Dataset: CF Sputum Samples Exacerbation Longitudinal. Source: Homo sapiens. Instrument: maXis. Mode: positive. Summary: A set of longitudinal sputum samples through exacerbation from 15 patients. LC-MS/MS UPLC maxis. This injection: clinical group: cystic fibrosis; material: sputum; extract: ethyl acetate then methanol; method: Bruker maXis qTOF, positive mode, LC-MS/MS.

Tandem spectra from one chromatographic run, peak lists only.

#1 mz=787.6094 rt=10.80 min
184.076: 100.0
226.954: 14.1
381.303: 9.4
605.556: 9.0
294.949: 8.1
446.905: 7.9
244.980: 6.7
784.585: 6.5
185.084: 6.3
377.057: 6.3
146.990: 6.1
228.947: 6.1
184.103: 5.8
606.389: 5.8
242.923: 5.7
243.952: 5.5
249.150: 5.5
186.089: 5.4

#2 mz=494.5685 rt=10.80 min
494.570: 100.0
177.103: 23.4
398.898: 19.7
230.114: 19.3
270.279: 18.0
294.944: 17.3
330.884: 16.3
226.951: 15.6
407.249: 15.6
224.939: 15.3
381.188: 15.3
357.148: 14.9
382.316: 13.6
243.068: 12.9
385.177: 12.9
479.223: 12.5
254.290: 12.2
232.937: 11.9

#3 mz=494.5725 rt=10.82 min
494.573: 100.0
357.145: 12.4
252.877: 10.9
358.163: 10.9
289.982: 10.4
193.126: 9.8
242.928: 9.6
433.234: 9.6
226.954: 8.6
304.891: 8.4
106.064: 8.3
492.462: 8.3
158.960: 8.1
175.955: 7.9
402.819: 7.9
104.995: 7.8
282.915: 7.0
492.311: 7.0

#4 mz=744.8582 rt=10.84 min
184.074: 100.0
605.559: 60.5
336.931: 50.8
200.954: 38.6
226.954: 23.8
158.966: 21.0
607.567: 20.8
337.934: 19.6
404.919: 18.7
270.976: 18.5
606.557: 18.2
242.922: 17.1
294.155: 16.4
469.936: 16.4
420.076: 15.9
265.965: 15.5
185.084: 15.2
227.959: 13.9

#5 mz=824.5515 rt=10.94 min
226.953: 100.0
184.080: 89.6
756.548: 50.9
757.569: 39.6
265.970: 35.4
792.583: 34.5
230.930: 30.6
242.925: 29.3
283.957: 26.7
697.489: 26.7
539.917: 25.4
208.006: 25.0
301.152: 24.1
388.960: 24.1
435.902: 24.1
541.889: 24.1
132.958: 23.3
556.877: 23.3

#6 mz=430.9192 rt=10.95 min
158.965: 100.0
226.958: 26.2
90.977: 14.8
429.287: 12.8
197.079: 12.3
311.292: 12.3
373.272: 12.1
320.052: 11.7
317.051: 11.4
363.251: 11.4
296.128: 10.5
227.961: 10.1
183.104: 9.9
223.166: 9.4
362.250: 9.2
429.318: 7.6
161.103: 3.4

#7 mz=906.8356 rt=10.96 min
430.920: 100.0
498.899: 67.2
226.951: 48.0
362.932: 24.0
363.936: 20.0
499.900: 18.8
835.618: 15.7
680.872: 15.4
838.707: 15.4
242.921: 15.0
308.159: 14.3
500.915: 13.8
633.147: 13.8
729.760: 13.3
903.809: 13.3
243.942: 12.8
270.989: 12.6
437.189: 12.6

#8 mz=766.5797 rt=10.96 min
226.954: 100.0
430.920: 40.6
184.075: 36.7
164.007: 35.4
707.507: 31.0
766.580: 29.5
362.930: 28.4
726.525: 24.3
200.954: 22.5
221.149: 17.8
279.078: 16.8
708.514: 16.3
185.092: 16.0
265.967: 15.5
338.966: 15.5
422.878: 14.7
493.124: 14.7
495.585: 14.7

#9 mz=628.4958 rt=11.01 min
560.509: 100.0
561.512: 60.3
158.965: 10.5
226.948: 10.5
626.624: 9.3
301.218: 8.2
341.370: 6.6
625.625: 6.6
624.643: 5.9
311.318: 5.7
366.909: 5.6
561.324: 5.4
309.054: 5.3
562.527: 5.3
564.795: 5.3
173.016: 5.2
250.125: 5.2
542.487: 5.2

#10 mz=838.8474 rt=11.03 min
226.953: 100.0
430.919: 98.6
362.924: 50.3
498.914: 27.7
294.946: 27.2
158.969: 26.2
431.931: 23.9
566.906: 21.5
227.955: 18.6
634.856: 15.7
648.913: 15.0
567.894: 14.3
146.985: 14.1
363.930: 14.1
777.550: 13.4
118.974: 13.1
771.579: 13.1
270.999: 12.6

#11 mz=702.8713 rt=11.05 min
226.954: 100.0
362.933: 19.5
184.074: 17.6
158.966: 15.1
294.945: 9.8
227.962: 9.5
243.925: 8.9
364.264: 7.9
146.980: 7.1
309.215: 6.9
699.590: 6.6
338.288: 6.3
525.262: 6.0
430.918: 5.9
339.291: 5.8
244.918: 5.4
235.129: 5.3
581.969: 5.3

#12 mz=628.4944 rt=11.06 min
560.509: 100.0
226.959: 78.9
158.965: 66.8
366.905: 41.6
446.234: 39.8
357.150: 38.0
561.502: 36.7
136.007: 36.1
218.928: 35.5
624.618: 35.5
626.654: 34.9
384.908: 34.3
227.955: 33.1
352.903: 33.1
379.926: 31.3
313.305: 30.1
340.356: 28.9
495.545: 28.9

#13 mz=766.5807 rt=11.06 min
766.588: 100.0
226.955: 80.9
362.924: 61.3
430.918: 55.4
498.905: 41.2
756.572: 36.3
326.914: 29.9
707.496: 27.9
184.075: 27.4
697.496: 27.4
494.562: 27.0
692.831: 27.0
669.232: 25.5
702.894: 25.0
708.516: 24.0
560.507: 23.5
691.271: 23.5
158.968: 23.0

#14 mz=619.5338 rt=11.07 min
619.534: 100.0
617.481: 10.9
439.391: 9.7
135.009: 9.4
204.029: 9.4
538.850: 9.2
254.281: 9.0
501.482: 9.0
244.977: 8.9
312.883: 8.9
552.270: 8.6
158.967: 8.4
588.889: 8.4
555.553: 8.2
226.955: 7.7
336.935: 7.7
485.022: 7.6
469.531: 7.4

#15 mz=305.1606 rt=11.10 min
305.161: 100.0
212.236: 62.9
91.053: 34.1
126.974: 34.1
303.187: 29.9
213.242: 28.7
129.987: 27.5
263.161: 27.5
214.243: 18.0

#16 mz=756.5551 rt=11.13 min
619.531: 100.0
184.075: 82.0
620.537: 78.4
756.556: 78.4
158.966: 46.4
621.539: 43.5
573.504: 35.6
200.954: 34.6
226.955: 33.0
146.982: 32.0
698.480: 27.8
362.947: 25.5
556.839: 25.5
697.493: 24.8
478.927: 24.2
235.059: 23.5
265.970: 22.5
753.557: 21.9

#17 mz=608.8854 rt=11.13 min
200.955: 100.0
270.986: 30.0
226.953: 25.9
129.987: 17.0
243.941: 16.4
268.952: 16.4
167.058: 15.6
323.311: 15.3
545.383: 15.3
606.415: 15.3
120.986: 14.7
135.004: 14.7
574.852: 14.4
265.968: 13.8
336.928: 13.8
367.168: 13.8
271.979: 13.3
404.902: 13.3

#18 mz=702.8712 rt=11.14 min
226.954: 100.0
362.931: 38.7
294.943: 24.8
430.915: 21.0
184.074: 15.4
158.967: 15.0
337.280: 13.0
431.904: 11.3
363.926: 10.1
591.386: 9.1
186.078: 9.0
507.148: 8.4
228.953: 8.1
253.102: 8.0
559.541: 8.0
276.928: 7.8
298.028: 7.7
312.953: 7.4

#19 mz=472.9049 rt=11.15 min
135.001: 100.0
200.952: 90.9
130.992: 52.9
158.965: 51.2
471.332: 51.2
349.206: 50.4
412.834: 47.9
122.099: 47.1
202.053: 46.3
227.958: 41.3
226.958: 36.4
116.053: 35.5
197.972: 33.9
304.140: 33.1
220.892: 31.4
263.119: 31.4
171.064: 29.8
200.083: 25.6

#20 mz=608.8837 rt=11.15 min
200.954: 100.0
226.957: 65.4
135.003: 60.8
270.984: 48.9
268.941: 20.5
207.143: 18.9
284.296: 18.7
282.343: 17.3
131.992: 16.2
202.996: 16.2
283.324: 16.2
534.856: 15.9
492.563: 15.7
536.602: 15.7
369.142: 15.4
478.539: 14.9
195.042: 14.1
279.954: 14.1

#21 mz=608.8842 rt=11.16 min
200.953: 100.0
226.951: 22.5
158.966: 20.3
282.320: 17.9
129.989: 14.4
336.931: 13.8
355.074: 13.8
425.206: 12.1
310.311: 9.5
340.360: 9.5
541.486: 8.5
135.005: 8.2
598.812: 8.0
268.939: 7.5
606.448: 7.5
235.101: 7.4
555.483: 7.4
497.123: 7.2

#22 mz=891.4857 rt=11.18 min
226.954: 100.0
294.941: 22.4
227.960: 19.7
824.547: 17.1
702.810: 14.5
560.494: 13.0
431.926: 12.8
576.853: 12.6
430.919: 12.4
502.873: 12.4
378.899: 12.0
362.924: 11.7
404.906: 11.5
783.828: 11.5
304.988: 11.1
446.902: 11.1
635.413: 11.1
636.863: 11.1

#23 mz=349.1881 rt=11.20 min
349.190: 100.0
195.103: 25.2
205.171: 24.0
337.180: 20.2
164.919: 18.9
347.251: 18.1
150.126: 16.8
321.135: 13.4

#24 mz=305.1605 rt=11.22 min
305.162: 100.0
212.241: 64.9
91.056: 42.3
277.150: 38.1
91.070: 36.3
213.251: 19.0
248.155: 7.1

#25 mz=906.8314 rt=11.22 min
430.922: 100.0
362.931: 85.0
566.895: 59.2
294.942: 29.8
226.951: 28.2
498.901: 27.6
158.965: 25.7
243.093: 19.1
748.818: 18.8
249.157: 18.5
567.918: 18.2
634.869: 17.9
643.884: 17.6
737.766: 17.2
431.932: 16.9
494.584: 16.6
767.609: 16.6
447.281: 16.3

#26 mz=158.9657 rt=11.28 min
146.083: 100.0
145.077: 83.4
118.069: 55.6
130.074: 40.6
104.048: 35.3
121.076: 34.6
143.071: 11.3

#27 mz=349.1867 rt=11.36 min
349.188: 100.0
226.131: 19.0
291.128: 17.7
236.210: 17.0
328.027: 15.8
137.096: 15.4
266.276: 15.1
291.159: 14.8
309.204: 13.5
213.013: 10.6

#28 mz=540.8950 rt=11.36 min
200.953: 100.0
158.964: 34.0
256.263: 33.7
135.001: 31.3
129.989: 25.4
226.951: 24.9
284.295: 23.5
522.542: 18.2
266.274: 15.8
174.959: 15.2
202.999: 15.0
159.966: 14.7
267.292: 14.7
197.986: 13.4
339.157: 13.1
201.951: 12.8
298.926: 12.8
523.555: 12.8

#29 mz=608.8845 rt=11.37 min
200.954: 100.0
226.951: 42.0
265.970: 22.0
282.330: 18.0
336.931: 17.0
254.294: 15.8
576.394: 15.4
310.981: 13.8
270.982: 13.0
199.099: 12.2
267.101: 12.0
607.330: 11.8
236.250: 11.2
541.500: 11.2
135.005: 10.6
201.959: 10.6
314.345: 10.4
466.891: 10.4

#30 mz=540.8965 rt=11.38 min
200.953: 100.0
270.977: 45.8
284.297: 27.1
371.248: 19.8
265.964: 19.3
539.295: 18.4
226.968: 17.9
302.314: 16.2
257.270: 15.9
130.988: 15.6
129.989: 15.1
266.289: 15.1
269.952: 15.1
136.007: 14.8
197.986: 14.8
537.621: 14.5
256.264: 14.0
135.003: 13.7

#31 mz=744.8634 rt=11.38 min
226.953: 100.0
606.556: 77.8
184.074: 69.6
605.557: 68.6
469.933: 56.2
472.907: 56.2
362.926: 51.0
336.934: 49.5
270.978: 39.2
404.923: 36.1
200.950: 34.5
381.293: 34.0
135.006: 32.0
406.960: 30.9
699.606: 30.4
702.852: 30.4
227.958: 29.9
634.861: 29.9

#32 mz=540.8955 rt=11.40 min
200.955: 100.0
135.004: 54.7
132.995: 42.9
256.264: 35.8
129.990: 35.1
539.261: 30.1
226.953: 23.3
522.527: 23.0
149.140: 21.6
201.951: 21.3
330.888: 21.3
265.964: 19.6
539.349: 18.6
266.288: 17.6
407.152: 17.6
158.966: 17.2
243.941: 17.2
198.095: 16.2

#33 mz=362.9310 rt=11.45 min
158.963: 100.0
90.978: 42.3
276.127: 41.0
240.062: 40.3
303.155: 36.1
259.028: 32.6
226.951: 31.2
227.952: 29.2
314.204: 25.7
297.777: 24.3
361.273: 24.3
159.971: 16.7
361.319: 6.2

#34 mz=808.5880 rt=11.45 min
226.952: 100.0
808.587: 80.1
150.128: 72.6
469.930: 41.8
625.528: 33.0
430.916: 32.0
751.545: 31.1
749.512: 26.8
338.933: 23.2
355.145: 21.9
626.509: 20.6
640.444: 20.6
749.503: 20.6
184.077: 20.3
564.927: 20.3
401.934: 19.3
265.963: 19.0
671.665: 18.3

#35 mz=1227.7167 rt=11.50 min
955.766: 100.0
956.776: 44.7
957.777: 23.7
1091.735: 12.6
956.982: 12.4
955.855: 12.1
843.719: 11.8
958.792: 11.3
959.144: 10.5
956.926: 10.3
1016.814: 10.0
824.527: 8.4
1003.751: 8.4
956.877: 8.2
955.640: 7.6
965.676: 7.1
953.943: 6.8
954.293: 6.8

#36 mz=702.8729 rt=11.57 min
226.955: 100.0
362.932: 28.3
184.074: 16.3
430.913: 14.9
227.959: 14.2
158.965: 13.8
169.078: 6.7
363.926: 6.3
456.887: 6.2
228.959: 6.1
243.947: 5.9
298.932: 5.7
551.353: 5.5
659.287: 5.2
665.453: 5.2
294.946: 5.1
660.283: 5.0
502.244: 4.3

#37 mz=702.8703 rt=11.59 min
226.953: 100.0
362.928: 22.4
184.074: 20.2
158.965: 18.8
294.944: 14.4
227.956: 8.4
301.128: 6.7
150.134: 6.5
316.941: 5.7
444.965: 5.7
135.002: 5.3
216.920: 5.1
378.922: 5.0
256.131: 4.8
498.304: 4.8
699.448: 4.8
136.109: 4.7
699.653: 4.7

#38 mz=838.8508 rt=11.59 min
226.956: 100.0
430.917: 93.2
362.930: 45.7
498.906: 22.0
294.943: 18.2
770.512: 10.2
835.628: 10.0
501.869: 9.6
227.967: 8.7
566.886: 8.6
608.778: 8.6
432.919: 8.5
563.849: 8.2
362.280: 7.8
566.925: 7.8
615.855: 7.5
499.909: 7.2
769.783: 7.2

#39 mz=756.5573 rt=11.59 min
184.074: 100.0
756.553: 89.7
226.953: 69.5
158.962: 44.2
551.522: 39.0
362.935: 37.0
698.499: 32.2
573.489: 31.9
472.913: 30.1
430.946: 25.0
200.955: 24.7
336.934: 24.3
420.884: 24.0
271.019: 22.3
356.699: 22.3
264.265: 21.6
486.913: 21.6
574.502: 21.2

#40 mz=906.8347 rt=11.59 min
430.918: 100.0
498.904: 73.0
226.954: 65.8
362.934: 53.9
631.276: 20.5
730.750: 19.9
312.925: 18.9
301.146: 18.3
431.926: 17.8
566.899: 17.0
770.503: 16.2
794.607: 15.9
265.983: 15.1
636.944: 15.1
432.927: 14.8
770.860: 14.8
553.421: 14.6
757.561: 14.6

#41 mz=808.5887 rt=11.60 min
150.127: 100.0
808.584: 65.1
226.953: 59.7
265.963: 36.2
749.528: 35.2
146.984: 29.5
401.945: 28.9
294.944: 27.6
806.645: 26.7
749.514: 25.4
625.516: 23.2
145.167: 22.5
135.109: 22.2
448.064: 22.2
245.226: 20.6
469.920: 20.6
244.918: 19.7
367.057: 19.4

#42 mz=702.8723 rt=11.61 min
226.954: 100.0
362.929: 25.4
158.967: 23.2
294.938: 10.8
430.913: 8.7
428.178: 5.8
129.996: 5.4
226.989: 5.3
184.077: 5.1
364.944: 5.0
276.939: 4.8
295.957: 4.8
337.270: 4.1
146.984: 4.0
185.075: 3.9
336.930: 3.9
183.805: 3.8
270.983: 3.8

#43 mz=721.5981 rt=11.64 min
721.605: 100.0
226.954: 72.6
265.965: 45.1
200.956: 32.4
397.282: 28.9
430.909: 25.3
469.932: 25.3
256.963: 24.6
718.832: 24.6
193.085: 22.5
453.210: 22.5
514.932: 22.2
719.789: 22.2
242.938: 21.8
243.944: 21.8
719.554: 21.8
164.016: 20.8
362.927: 20.1

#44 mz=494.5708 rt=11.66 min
494.571: 100.0
91.064: 5.8
212.244: 5.5
270.324: 5.5
216.937: 4.4
254.287: 4.4
158.967: 4.4
226.952: 4.3
297.334: 4.3
293.094: 4.2
385.846: 4.2
352.106: 3.9
381.301: 3.9
289.142: 3.7
190.983: 3.3
464.537: 3.3
247.162: 2.9
332.889: 2.7

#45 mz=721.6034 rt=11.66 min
721.599: 100.0
226.954: 44.1
294.940: 41.3
622.436: 24.5
634.891: 23.1
244.982: 22.4
313.982: 21.0
120.964: 20.6
183.088: 20.6
243.950: 20.6
447.915: 20.6
406.988: 20.3
164.008: 19.6
341.175: 19.6
158.962: 19.2
237.221: 19.2
312.950: 19.2
380.955: 19.2

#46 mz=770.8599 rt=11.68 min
226.954: 100.0
430.917: 71.4
362.932: 49.0
184.075: 35.5
158.965: 21.8
294.941: 16.7
431.916: 12.2
768.551: 10.6
164.010: 10.2
498.912: 7.6
93.983: 6.1
630.776: 6.0
135.002: 5.9
336.932: 5.8
366.954: 5.8
634.916: 5.8
151.988: 5.7
227.961: 5.5

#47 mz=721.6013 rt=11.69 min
721.601: 100.0
226.955: 50.3
158.962: 35.8
660.820: 23.8
117.074: 22.0
362.936: 22.0
371.175: 22.0
383.013: 22.0
311.009: 21.3
718.835: 21.3
243.943: 20.9
583.891: 20.9
174.951: 20.6
336.914: 20.6
522.610: 20.6
686.445: 19.9
244.924: 18.8
536.874: 18.8

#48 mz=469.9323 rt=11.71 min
129.988: 100.0
158.969: 18.5
265.954: 18.5
131.994: 17.3
344.152: 16.7
200.959: 16.4
329.188: 16.1
148.003: 15.2
183.061: 14.9
347.134: 14.0
90.981: 13.4
255.119: 13.4
266.058: 13.1
209.936: 12.2
254.284: 12.2
341.363: 11.6
340.264: 10.4
129.967: 9.2

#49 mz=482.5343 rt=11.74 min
482.537: 100.0
254.288: 27.7
167.009: 22.4
178.916: 22.4
232.915: 22.0
139.072: 21.6
259.294: 21.2
464.516: 20.5
101.974: 20.1
162.937: 19.3
197.980: 19.3
140.960: 18.9
212.038: 18.6
226.946: 18.6
248.943: 17.8
127.146: 17.4
226.257: 17.0
231.254: 16.7

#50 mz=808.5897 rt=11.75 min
150.129: 100.0
808.593: 77.4
184.075: 66.6
265.970: 50.9
625.531: 49.8
750.511: 32.0
626.549: 30.5
226.950: 29.8
472.906: 28.4
259.913: 26.9
450.895: 24.7
159.973: 24.0
577.518: 24.0
604.562: 23.3
750.528: 23.3
242.925: 22.5
333.972: 22.5
627.521: 22.5

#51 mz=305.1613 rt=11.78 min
305.162: 100.0
91.053: 45.4
212.237: 32.7
303.149: 28.4
135.103: 21.0
247.992: 16.2
277.163: 15.7
214.844: 15.3

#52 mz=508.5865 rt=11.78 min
508.586: 100.0
129.985: 15.2
256.310: 14.2
432.385: 14.2
243.938: 14.0
485.785: 13.0
506.279: 13.0
293.173: 11.5
460.236: 10.8
506.584: 10.1
175.958: 9.8
357.884: 9.8
371.161: 9.8
442.307: 9.8
256.285: 9.6
123.042: 8.8
350.051: 8.8
381.204: 8.8

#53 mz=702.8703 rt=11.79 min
226.953: 100.0
362.934: 23.3
158.965: 14.2
430.918: 10.0
294.941: 9.9
136.114: 6.2
184.076: 5.8
699.406: 5.5
266.978: 5.3
304.970: 5.1
174.133: 5.0
370.206: 5.0
135.006: 4.6
473.935: 4.3
472.909: 4.1
569.449: 4.1
619.546: 4.1
185.083: 4.1

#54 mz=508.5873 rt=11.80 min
508.587: 100.0
250.166: 13.4
241.207: 12.8
314.879: 12.6
439.875: 12.4
150.134: 12.2
379.112: 11.6
331.891: 11.0
478.265: 10.6
443.317: 10.4
253.095: 9.8
230.930: 9.4
270.315: 9.0
492.546: 8.6
370.792: 7.8
371.183: 7.8
342.964: 7.4
506.965: 6.0

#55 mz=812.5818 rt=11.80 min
150.129: 100.0
226.957: 40.8
336.934: 33.2
184.074: 32.9
151.133: 32.5
208.004: 25.5
808.578: 25.0
218.926: 23.2
810.614: 22.5
472.905: 21.8
540.884: 20.0
265.964: 19.0
146.984: 18.8
404.939: 18.6
107.964: 15.8
401.943: 15.8
651.883: 15.5
430.918: 15.3

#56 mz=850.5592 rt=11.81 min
782.568: 100.0
226.956: 64.1
783.584: 43.1
336.939: 38.7
534.856: 38.7
179.127: 38.1
430.919: 34.3
294.932: 33.2
198.950: 32.6
620.536: 32.1
472.899: 31.5
159.968: 30.9
619.500: 30.9
151.130: 30.4
158.969: 30.4
406.959: 29.8
511.915: 29.3
190.148: 28.7

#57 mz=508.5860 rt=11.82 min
508.582: 100.0
230.927: 17.2
351.233: 13.9
308.900: 12.8
135.004: 12.6
180.009: 12.4
223.107: 12.0
122.101: 11.8
123.046: 10.9
254.284: 10.7
284.333: 10.7
373.153: 10.4
226.952: 9.4
278.191: 9.4
172.982: 9.2
355.907: 9.2
362.924: 9.1
506.329: 9.1

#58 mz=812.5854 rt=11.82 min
150.128: 100.0
810.605: 20.1
430.922: 18.2
404.921: 16.9
608.862: 14.9
469.937: 14.7
537.933: 14.4
472.905: 13.4
540.887: 12.8
809.597: 12.5
216.926: 12.3
809.079: 11.8
808.607: 11.5
362.931: 11.1
270.979: 10.9
227.964: 10.6
401.931: 10.3
353.223: 9.5

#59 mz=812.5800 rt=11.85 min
150.129: 100.0
336.928: 32.7
184.079: 27.8
406.953: 19.2
226.954: 17.7
469.936: 17.5
627.552: 17.2
208.002: 16.8
540.883: 15.3
362.928: 14.3
265.964: 14.2
809.602: 13.2
625.539: 13.0
227.961: 12.5
198.089: 12.2
184.105: 11.8
524.851: 11.7
270.978: 11.5

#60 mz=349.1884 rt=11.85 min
349.189: 100.0
347.264: 24.4
332.185: 23.5
302.169: 22.3
132.988: 19.8
296.217: 19.8
331.301: 16.4
258.993: 14.3
322.149: 13.4
